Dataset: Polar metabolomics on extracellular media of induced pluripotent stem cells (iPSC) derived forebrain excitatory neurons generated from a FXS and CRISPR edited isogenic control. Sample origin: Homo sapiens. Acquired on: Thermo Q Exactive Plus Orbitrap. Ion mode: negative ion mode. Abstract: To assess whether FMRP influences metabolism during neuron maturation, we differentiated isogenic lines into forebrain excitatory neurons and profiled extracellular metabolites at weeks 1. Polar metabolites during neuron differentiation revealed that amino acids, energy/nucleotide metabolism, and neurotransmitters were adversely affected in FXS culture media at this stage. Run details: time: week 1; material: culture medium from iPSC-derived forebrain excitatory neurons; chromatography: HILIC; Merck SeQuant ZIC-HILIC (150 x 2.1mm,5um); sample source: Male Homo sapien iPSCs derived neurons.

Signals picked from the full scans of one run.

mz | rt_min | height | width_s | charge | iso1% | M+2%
240.089 | 7.53 | 8.0e4 | 11 | - | - | -
201.088 | 7.53 | 7.8e4 | 19 | - | - | -
115.029 | 7.53 | 6.5e4 | 20 | - | - | -
207.789 | 7.53 | 6.3e4 | 12 | - | - | -
132.039 | 7.53 | 6.1e4 | 27 | - | - | -
257.116 | 7.53 | 5.4e4 | 10 | - | - | -
128.900 | 7.53 | 4.9e4 | 19 | - | - | -
131.043 | 7.53 | 4.8e4 | 10 | - | - | -
207.088 | 7.53 | 4.4e4 | 7 | - | - | -
214.880 | 7.53 | 3.7e4 | 9 | - | - | -
234.100 | 7.53 | 3.7e4 | 4 | - | - | -
258.100 | 7.53 | 3.6e4 | 4 | - | - | -
235.074 | 7.53 | 3.5e4 | 4 | - | - | -
226.084 | 7.53 | 3.4e4 | 4 | - | - | -
224.057 | 7.53 | 3.4e4 | 4 | - | - | -
266.081 | 7.53 | 3.2e4 | 4 | - | - | -
265.085 | 7.53 | 3.0e4 | 4 | - | - | -
328.169 | 7.53 | 2.5e5 | 12 | 1 | 22 | 34
239.004 | 7.53 | 4.3e4 | 7 | - | - | -
157.907 | 7.55 | 1.4e5 | 16 | - | - | -
262.996 | 7.55 | 1.1e5 | 9 | - | - | -
112.922 | 7.55 | 6.6e4 | 17 | - | - | -
206.792 | 7.55 | 4.8e4 | 7 | - | - | -
329.153 | 7.55 | 4.6e4 | 12 | - | - | -
353.056 | 7.55 | 4.0e4 | 10 | - | - | -
423.034 | 7.55 | 3.4e4 | 6 | - | - | -
255.837 | 7.55 | 3.3e4 | 9 | - | - | -
295.097 | 7.56 | 2.9e5 | 12 | 1 | 14 | 4
260.998 | 7.56 | 9.7e4 | 11 | - | - | -
314.086 | 7.56 | 9.6e4 | 9 | 1 | 10 | -
417.180 | 7.56 | 6.3e4 | 22 | 1 | 22 | 35
330.919 | 7.58 | 2.4e5 | 16 | 1 | 32 | 49
136.876 | 7.58 | 2.1e5 | 13 | - | - | -
209.934 | 7.58 | 1.9e5 | 17 | - | - | -
155.910 | 7.58 | 1.9e5 | 16 | - | - | -
276.932 | 7.58 | 1.8e5 | 14 | - | - | -
110.925 | 7.58 | 8.6e4 | 17 | - | - | -
197.957 | 7.58 | 8.0e4 | 13 | - | - | -
329.923 | 7.58 | 7.5e4 | 14 | - | - | -
171.831 | 7.58 | 6.3e4 | 16 | - | - | -
